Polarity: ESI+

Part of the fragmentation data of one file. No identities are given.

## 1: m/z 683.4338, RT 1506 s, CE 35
ProductMz    rel_int [%]
-------------------------
597.2903     100
597.3004     56

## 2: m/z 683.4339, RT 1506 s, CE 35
ProductMz    rel_int [%]
-------------------------
597.2595     100

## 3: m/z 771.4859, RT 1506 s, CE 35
ProductMz    rel_int [%]
-------------------------
771.4395     100
771.4434     16

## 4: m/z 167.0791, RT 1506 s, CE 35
ProductMz    rel_int [%]
-------------------------
82.0268      17
84.9602      70
107.0862     18
108.0426     86
110.0356     22
114.0667     7
115.9648     72
117.9602     60
120.0814     18
121.0649     4
122.0677     5
124.0513     41
124.1129     14
125.9869     100
126.0555     6
133.9751     4
135.9704     4
138.9805     5
140.0823     6
140.9761     4
142.0620     18
143.9978     28
148.1129     5
149.0711     4
149.0967     6
150.0305     6
156.9912     6
158.9865     5

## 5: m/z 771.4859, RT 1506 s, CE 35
ProductMz    rel_int [%]
-------------------------
771.4665     100

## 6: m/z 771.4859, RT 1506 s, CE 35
ProductMz    rel_int [%]
-------------------------
771.4347     100

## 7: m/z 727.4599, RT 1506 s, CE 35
ProductMz    rel_int [%]
-------------------------
463.1903     23
641.2898     100

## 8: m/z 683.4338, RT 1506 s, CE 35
ProductMz    rel_int [%]
-------------------------
597.2657     100
597.2723     92

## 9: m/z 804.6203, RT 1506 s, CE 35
ProductMz    rel_int [%]
-------------------------
273.2213     3
291.2319     9
309.1909     3
335.2579     5
353.2168     3
417.3726     14
535.3112     12
573.3997     5
591.3584     15
592.3624     2
617.4258     6
661.4519     100
662.4554     19
787.5925     47
788.5960     13

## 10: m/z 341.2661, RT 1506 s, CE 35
ProductMz    rel_int [%]
-------------------------
103.0388     5
133.0857     8
173.0784     15
201.0911     30
235.1175     6
235.1327     5
236.1209     5
255.1588     8
257.1536     67
258.1567     8
262.1438     6
285.1483     7
295.9315     8
296.1780     4
298.1923     8
299.2000     20
313.2160     4
313.9424     7
323.1696     12
323.2763     37
324.1734     16
324.2792     5
324.9864     100
325.1853     7
325.9866     24
326.1875     33
327.1909     4
341.2660     52

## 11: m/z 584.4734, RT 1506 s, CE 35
ProductMz    rel_int [%]
-------------------------
283.1752     3
315.1801     4
327.2012     3
371.2276     100
372.2307     10
441.3209     19
442.3242     3
567.4533     7

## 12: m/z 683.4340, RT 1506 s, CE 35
ProductMz    rel_int [%]
-------------------------
597.2799     100
597.3030     83

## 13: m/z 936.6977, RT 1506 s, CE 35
ProductMz    rel_int [%]
-------------------------
273.2211     5
283.2630     13
291.2320     10
305.9804     10
309.1909     5
311.2943     17
335.2578     6
353.2168     7
397.2428     5
417.3725     44
418.3756     5
441.2688     4
461.3989     4
506.3605     6
550.3289     4
653.4749     5
667.3899     9
705.4779     4
723.4365     31
724.4388     6
749.5051     9
793.5301     100
794.5337     28
806.5665     7
868.5354     13
869.5370     4
919.6712     56
920.6744     22

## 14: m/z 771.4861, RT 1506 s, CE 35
ProductMz    rel_int [%]
-------------------------
419.2402     14
507.2502     17
507.2985     26
645.3761     14
685.3348     70
685.4109     100

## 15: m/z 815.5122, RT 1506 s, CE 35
ProductMz    rel_int [%]
-------------------------
729.3690     90
729.3952     100

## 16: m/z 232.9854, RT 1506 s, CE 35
ProductMz    rel_int [%]
-------------------------
151.0324     2
152.0706     4
153.0287     100
154.0320     5
164.9205     5
174.1277     4
177.1274     2
203.0114     5
205.0271     2
209.0115     7
209.9782     19
215.0892     15
227.0223     4
229.0016     3
232.9852     2

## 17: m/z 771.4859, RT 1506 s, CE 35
ProductMz    rel_int [%]
-------------------------
515.2973     63
685.3510     100

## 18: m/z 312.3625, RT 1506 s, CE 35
ProductMz    rel_int [%]
-------------------------
312.3013     100

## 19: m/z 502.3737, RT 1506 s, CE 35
ProductMz    rel_int [%]
-------------------------
359.1168     3
485.2714     100
486.2468     20

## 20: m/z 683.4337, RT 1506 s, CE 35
ProductMz    rel_int [%]
-------------------------
597.2703     23
597.2983     100

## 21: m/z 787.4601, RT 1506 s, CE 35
ProductMz    rel_int [%]
-------------------------
701.3068     74
701.3855     100

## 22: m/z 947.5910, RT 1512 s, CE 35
ProductMz    rel_int [%]
-------------------------
683.3816     1
780.5512     1
807.5684     1
808.5822     1
861.4811     3
947.5905     100

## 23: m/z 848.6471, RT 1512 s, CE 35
ProductMz    rel_int [%]
-------------------------
273.2215     4
283.2628     4
291.2319     10
309.1906     4
335.2580     6
353.2171     4
397.2432     3
417.3725     21
418.3763     3
573.3997     2
579.3373     11
617.4256     5
635.3842     17
636.3879     3
661.4519     8
665.4920     3
705.4778     93
706.4812     20
780.5507     100
781.5542     32
789.4817     36
789.5743     8
790.4857     9
790.6058     9
808.5825     5
809.5855     3
831.6186     46
832.6235     14

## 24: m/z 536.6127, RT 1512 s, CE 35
ProductMz    rel_int [%]
-------------------------
281.0589     30
284.3390     26
298.3555     35
299.0486     40
299.0704     80
503.0806     61
503.1281     100
504.0818     25
504.1291     40
519.1105     55
519.1608     79

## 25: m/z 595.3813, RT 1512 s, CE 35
ProductMz    rel_int [%]
-------------------------
331.1246     8
331.1385     8
347.1658     10
469.1879     63
470.1925     8
509.2149     100

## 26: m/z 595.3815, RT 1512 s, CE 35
ProductMz    rel_int [%]
-------------------------
331.1039     9
331.1451     8
469.2049     61
509.2173     100
510.2589     6
510.2643     5
523.3222     10

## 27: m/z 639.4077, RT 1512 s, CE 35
ProductMz    rel_int [%]
-------------------------
375.1549     7
513.1870     10
513.2084     10
553.2437     100

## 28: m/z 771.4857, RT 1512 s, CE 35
ProductMz    rel_int [%]
-------------------------
515.3816     100
645.2062     36
685.3568     70
685.4192     59

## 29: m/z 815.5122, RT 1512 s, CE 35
ProductMz    rel_int [%]
-------------------------
729.3462     100

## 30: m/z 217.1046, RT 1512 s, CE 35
ProductMz    rel_int [%]
-------------------------
80.9479      47
84.0806      7
90.9766      6
100.0756     5
109.0760     5
126.0914     3
171.1493     3
174.1024     7
175.1442     6
176.0005     4
176.9529     9
188.1179     4
189.1020     3
193.9986     100
198.1134     8
199.0864     3
199.1078     9
199.1442     4
200.0702     3
200.0917     4
200.1284     3
203.9943     5
